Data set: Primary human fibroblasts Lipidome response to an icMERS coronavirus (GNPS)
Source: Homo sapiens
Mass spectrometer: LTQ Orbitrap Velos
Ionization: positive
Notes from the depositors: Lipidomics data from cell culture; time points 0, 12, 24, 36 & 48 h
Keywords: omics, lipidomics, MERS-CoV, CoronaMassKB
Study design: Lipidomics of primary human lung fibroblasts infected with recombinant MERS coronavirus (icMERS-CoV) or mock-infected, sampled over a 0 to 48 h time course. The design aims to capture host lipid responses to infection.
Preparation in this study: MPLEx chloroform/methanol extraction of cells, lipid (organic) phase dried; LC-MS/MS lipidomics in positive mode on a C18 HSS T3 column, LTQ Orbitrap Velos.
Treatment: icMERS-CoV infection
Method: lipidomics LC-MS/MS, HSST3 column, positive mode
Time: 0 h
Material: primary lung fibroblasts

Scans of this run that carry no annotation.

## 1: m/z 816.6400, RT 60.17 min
184.0099, 100
631.6902, 48
185.0436, 24
757.6125, 21
685.5242, 16
798.8561, 15
773.6106, 15
186.0776, 10
636.8521, 6
799.8737, 6
675.7069, 6
756.7861, 4
309.2903, 4

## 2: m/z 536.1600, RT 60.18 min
299.0610, 100
415.0354, 58
281.0504, 58
149.0445, 40
359.0277, 16
167.0550, 13
503.1057, 12
344.9753, 11
221.0835, 10
223.0629, 9
341.0170, 8
239.0941, 6

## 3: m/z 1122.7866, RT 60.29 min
1105.0194, 100
490.3763, 45
309.2241, 43
1049.3954, 43
1062.9717, 39
1030.5562, 38
514.4268, 31
486.3198, 31
721.2751, 28
1087.1395, 27
737.6110, 26
783.6949, 20
788.1537, 20
794.7279, 20
683.9421, 19
1065.2838, 18
1062.3643, 17
738.7971, 17
999.0663, 17
627.6740, 17
1004.8317, 17
437.7090, 17
388.3116, 16
526.4227, 16
836.6974, 16
355.2192, 16
338.0788, 16
950.7911, 15
742.9913, 15
793.6899, 15
628.6163, 15
1095.8973, 15
888.0299, 14
946.1677, 14
341.4078, 14
812.7754, 14

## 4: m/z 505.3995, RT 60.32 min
487.5394, 100
488.4084, 16
447.4510, 10
445.4453, 9
497.0580, 8
417.3724, 8
151.0340, 8
165.1523, 7
449.5117, 7
281.3126, 5
470.5731, 5
473.7509, 5
137.0718, 5
421.3965, 4

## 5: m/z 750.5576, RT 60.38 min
184.0728, 100
387.2878, 44
185.0764, 25
186.0772, 15
361.2727, 15
364.2586, 10
390.2787, 8
119.0854, 6
164.0084, 6
359.2546, 5
95.0851, 5
93.0704, 5
551.3254, 5
121.1012, 5
109.1013, 5
107.0848, 4
91.0542, 4
392.2895, 4
604.5298, 4
133.1009, 4

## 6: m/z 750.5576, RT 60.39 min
364.2837, 100
390.3194, 70
732.7136, 55
387.3707, 44
609.7133, 32
392.3741, 29
707.6907, 25
663.5865, 23
184.0308, 23
626.7870, 23
361.3202, 20
733.7355, 13
692.7490, 12
731.8879, 7
185.0921, 7
359.2874, 7
625.7300, 6
690.8027, 6
715.0033, 6
715.8965, 6
607.6599, 5
565.7595, 5
366.3843, 4
365.3250, 4

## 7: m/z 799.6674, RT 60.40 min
184.1014, 100
658.7593, 36
781.8319, 25
740.6520, 12

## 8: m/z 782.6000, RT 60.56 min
390.3080, 100
184.0730, 99
391.3110, 68
389.3048, 55
599.4992, 26
146.9815, 24
723.4888, 19
393.2951, 18
392.2917, 12
577.5151, 10
641.5962, 9
394.2979, 9
307.2992, 6
164.0080, 6
295.3185, 4
294.3145, 4
264.2683, 4

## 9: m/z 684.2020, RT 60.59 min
359.0277, 100
355.0692, 59
341.0171, 48
429.0878, 37
221.0837, 32
225.0423, 30
149.0445, 27
239.0942, 22
285.0090, 20
299.0611, 18
281.0505, 10
400.9839, 10
167.0550, 9
418.9944, 8
475.0020, 7
223.0630, 6

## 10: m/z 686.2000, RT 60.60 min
361.0251, 100
359.0277, 97
357.0669, 59
360.0282, 54
149.0445, 52
355.0692, 48
221.0837, 46
225.0424, 45
343.0148, 44
431.0859, 43
341.0170, 42
356.0698, 34
239.0941, 29
342.0175, 26
285.0089, 23
429.0880, 23
299.0612, 22
430.0883, 21
167.0550, 18
223.0780, 14
227.0382, 14
287.0065, 14
301.0582, 13
402.9818, 13
281.0502, 12
222.0837, 11
226.0422, 11
241.0910, 10
240.0950, 10
286.0091, 10
477.0009, 9
300.0618, 9
420.9918, 8
151.0410, 8
400.9843, 7
150.0434, 6

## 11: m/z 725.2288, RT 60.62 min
364.3295, 100
707.6849, 54
666.6002, 37
706.6426, 30
627.6651, 26
601.7086, 25
361.3916, 22
365.2806, 19
600.6215, 19
681.6442, 19
665.6315, 19
664.6942, 10
667.5856, 8
682.7616, 8
708.6770, 7
451.3917, 7
669.6924, 6
579.7126, 6
689.8218, 6
453.4291, 6
668.7354, 6
362.4053, 5
689.1200, 5
583.7532, 4
468.4034, 4

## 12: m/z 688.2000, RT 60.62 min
361.0247, 100
357.0666, 52
363.0227, 46
343.0145, 43
362.0252, 42
149.0444, 40
360.0278, 37
359.0308, 35
431.0857, 32
221.0836, 29
225.0423, 27
358.0672, 25
223.0795, 23
227.0384, 23
433.0836, 22
356.0695, 21
151.0409, 21
239.0941, 20
241.0907, 19
432.0863, 18
344.0151, 17
355.0688, 17
342.0164, 17
345.0126, 17
341.0160, 17
301.0577, 17
287.0059, 17
226.0425, 16
222.0845, 14
167.0550, 12
285.0085, 11
299.0600, 10
286.0091, 9
402.9821, 9
240.0953, 8
420.9915, 8

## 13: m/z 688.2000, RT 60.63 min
431.1420, 100
433.1100, 77
432.1324, 68
430.1570, 33
357.0968, 19
429.1382, 17
343.0444, 13
358.0613, 10
359.0664, 9
356.0945, 8
344.0276, 7
342.0339, 7
345.0325, 6
355.0965, 6
341.0448, 5
671.1356, 4

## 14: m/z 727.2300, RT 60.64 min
683.5758, 100
684.6046, 48
709.7319, 36
708.7505, 27
667.6478, 20
609.8582, 15
364.2827, 14
628.6719, 13
668.6219, 11
414.4023, 10
669.7439, 9
585.5962, 9
691.5367, 7
602.6389, 7
608.8865, 6
365.3158, 6
666.5724, 6
433.3874, 6
629.7063, 6
563.6877, 5
475.2705, 5
586.6622, 5
415.3624, 4
670.6836, 4
603.5765, 4

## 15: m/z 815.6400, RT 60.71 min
184.0140, 100
185.0056, 16
797.9044, 14
630.6880, 8

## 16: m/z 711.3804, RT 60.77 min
337.3610, 100
694.2003, 87
340.0712, 24
692.7889, 13
590.7034, 11
612.7780, 9
665.6379, 8
580.9353, 7
442.3087, 5

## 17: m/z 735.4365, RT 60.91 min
379.4043, 100
184.0790, 98
361.4138, 34
718.5712, 28
322.0475, 24
717.9413, 24
716.8033, 12
185.0563, 7
593.7848, 6

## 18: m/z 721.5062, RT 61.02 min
184.0726, 100
366.3437, 11
185.0762, 11
365.3401, 10

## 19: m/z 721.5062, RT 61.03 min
184.0415, 100
365.4114, 86
366.4104, 25
703.7633, 23
591.5526, 16
702.8761, 16
704.7736, 13
580.6009, 9
592.5557, 8
184.9963, 8
579.6670, 5

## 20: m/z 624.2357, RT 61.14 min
221.0837, 100
225.0423, 90
239.0942, 72
149.0445, 54
295.1024, 49
299.0611, 46
281.0505, 25
167.0551, 19
369.1209, 17
355.0690, 11
313.1131, 10
207.0314, 5
359.0280, 5
227.0214, 4

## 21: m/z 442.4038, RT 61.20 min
338.4601, 100
356.5030, 13
352.5562, 11
424.4200, 11
425.4425, 10

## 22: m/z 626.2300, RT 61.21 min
221.0837, 100
225.0424, 86
239.0943, 69
149.0446, 64
223.0799, 39
227.0385, 34
295.1023, 32
299.0609, 32
241.0910, 29
222.0845, 27
297.1003, 27
301.0580, 25
226.0426, 22
167.0551, 20
240.0952, 18
281.0502, 17
300.0613, 14
296.1036, 13
151.0411, 13
371.1183, 12
283.0473, 11
357.0658, 8
150.0434, 8
369.1213, 7
283.2628, 7
282.0508, 7
355.0682, 5
315.1109, 5
370.1227, 5
361.0245, 4
313.1125, 4

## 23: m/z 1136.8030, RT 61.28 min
1119.1246, 100
865.0245, 21
1063.9327, 19
966.9735, 17
1104.9142, 17
824.8611, 16
771.5889, 15
588.6331, 15
442.5155, 14
1079.0660, 12
650.7781, 12
898.7727, 12
855.5175, 11
1090.3663, 11
1101.7628, 11
375.4250, 10
762.6974, 10
1100.8433, 10
1035.0275, 10
576.4961, 10
834.7498, 9
957.2173, 9
851.7588, 9
726.7435, 9
518.6894, 9
725.5101, 9
975.2158, 9
1029.4399, 9
768.6311, 8
788.7631, 8
837.7174, 8
1091.0653, 8
631.3052, 8
818.6580, 7
533.3148, 7
854.7917, 7

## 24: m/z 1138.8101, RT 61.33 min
1121.0844, 100
1079.0242, 88
1080.9860, 38
536.4120, 33
752.8030, 24
995.1918, 24
649.3134, 24
1050.9875, 22
674.7990, 21
322.2379, 20
1102.1919, 20
751.9359, 19
613.4860, 17
817.8103, 17
971.9126, 16
1105.6106, 16
635.3695, 16
414.2609, 16
768.5614, 15
847.8036, 15
952.1659, 14
1052.6431, 14
515.4336, 14
504.3694, 14
562.5139, 14
621.9276, 13
467.2720, 13
1122.4459, 13
1023.8390, 13
361.2632, 12
970.9451, 12
511.1418, 11
950.8099, 11
502.4363, 11
801.7626, 10
866.9851, 10

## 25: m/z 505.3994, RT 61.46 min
487.5492, 100
283.1594, 7
445.4241, 7
488.4132, 5
463.5574, 5
417.2738, 5
123.1240, 4
497.2813, 4
281.1033, 4
379.4633, 4

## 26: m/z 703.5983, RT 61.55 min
685.7846, 100
184.0327, 88
364.2938, 46
365.3478, 32
686.6876, 23
684.9095, 21
647.6267, 15
339.4089, 14
667.8161, 12
340.4100, 12
643.6877, 11
645.7205, 9
657.6223, 7
671.8420, 6
391.3798, 6
644.9400, 5
447.2822, 4

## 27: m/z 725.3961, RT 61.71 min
351.4235, 100
708.3263, 60
340.0745, 23
706.7648, 4

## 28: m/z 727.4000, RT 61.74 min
351.3700, 100
710.4360, 81
709.4487, 70
352.4134, 68
353.3873, 43
333.3500, 23
340.0029, 22
334.3781, 17
341.9895, 17
335.3574, 12
341.0591, 10
708.1896, 8

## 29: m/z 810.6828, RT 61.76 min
184.0728, 100
627.5902, 34
146.9813, 29
751.5881, 15
605.5471, 11
626.5814, 5

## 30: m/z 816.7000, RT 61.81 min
184.0441, 100
798.8784, 28
185.0311, 22
186.0211, 10
631.7708, 5

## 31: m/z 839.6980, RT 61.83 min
184.0347, 100
821.8329, 37
780.7914, 27
654.6843, 20
779.8013, 10
792.7126, 10
762.7318, 5
698.7753, 5

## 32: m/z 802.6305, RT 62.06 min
184.0442, 100
661.7363, 51
759.6610, 23
784.8528, 15
678.7443, 10
184.8985, 7
660.7732, 6

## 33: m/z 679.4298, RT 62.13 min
511.2421, 100
549.3104, 19
605.3801, 19
567.3598, 14
184.0730, 14
455.1777, 11
661.4283, 8
133.0867, 7
479.8895, 6
318.0051, 6
219.9293, 6
384.3525, 6
91.8739, 6
526.7348, 5
403.7316, 5
93.0657, 5
109.1008, 5
96.9170, 5
144.0928, 5
416.0826, 5

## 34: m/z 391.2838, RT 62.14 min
279.1415, 100
149.0208, 92
113.0955, 29
167.0284, 20
260.9888, 20
373.3653, 6

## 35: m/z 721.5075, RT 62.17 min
184.0366, 100
703.7644, 60
702.7012, 23
686.8440, 16
580.6855, 15
661.6886, 14
685.8721, 14
704.7822, 11
256.2870, 11
184.9819, 11
579.7764, 10
255.2866, 9
660.8063, 7
662.7855, 7
689.7618, 6
663.6895, 6
665.5366, 5
675.8860, 5
647.5381, 4
257.2138, 4

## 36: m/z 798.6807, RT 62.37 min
739.6262, 100
780.7866, 61
657.6832, 52
184.0097, 51
459.3837, 16
309.3596, 16
755.6057, 15
738.9135, 15
618.7971, 10
615.7363, 7
781.7178, 7
613.6443, 5

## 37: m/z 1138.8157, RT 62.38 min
1121.0808, 100
513.6805, 60
1025.0743, 47
1103.0481, 43
840.3113, 42
800.8053, 39
898.9296, 39
831.8812, 37
847.7540, 34
774.7095, 34
1106.9974, 32
1022.2963, 32
1041.0950, 31
1033.1891, 31
1079.6149, 25
823.8329, 25
1059.1498, 24
747.7219, 24
1055.1276, 24
490.4435, 23
533.5245, 22
893.2102, 21
977.6309, 21
1105.2773, 21
566.7390, 20
420.5148, 19
1120.2659, 19
1039.1743, 18
1122.4305, 18
917.1245, 17
997.9528, 17
309.3346, 16
805.5605, 15
489.2735, 15
526.4457, 14
1095.3036, 14

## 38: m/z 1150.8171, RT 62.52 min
548.4285, 100
1105.7515, 94
1133.2400, 78
1117.0907, 59
866.7220, 54
1065.8835, 46
1091.0577, 46
774.7107, 44
1119.2391, 42
770.6056, 40
461.4075, 39
630.8625, 36
1132.1884, 34
501.4660, 33
1025.4596, 32
800.5880, 32
854.5614, 32
916.3409, 31
468.2780, 30
661.8002, 28
1116.2128, 27
979.0647, 26
609.7080, 26
895.0006, 26
802.6145, 24
1093.3623, 24
683.8630, 24
880.9943, 24
998.9641, 23
707.6974, 23
481.4095, 22
1109.6368, 22
630.2003, 22
549.6805, 21
540.4780, 21
1089.2349, 21

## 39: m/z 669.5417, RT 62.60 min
651.7936, 100
385.3645, 57
650.8260, 50
613.6507, 39
283.2914, 27
329.2867, 24
612.5862, 16
552.8213, 15
356.4274, 12
652.7184, 11
363.3313, 11
609.5731, 7

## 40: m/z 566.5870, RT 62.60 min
267.2677, 100
566.5799, 80
548.5754, 38
298.3100, 18
312.3256, 16
310.3094, 8
282.2787, 8
280.2993, 5
300.3276, 5
311.3134, 5
283.2818, 4
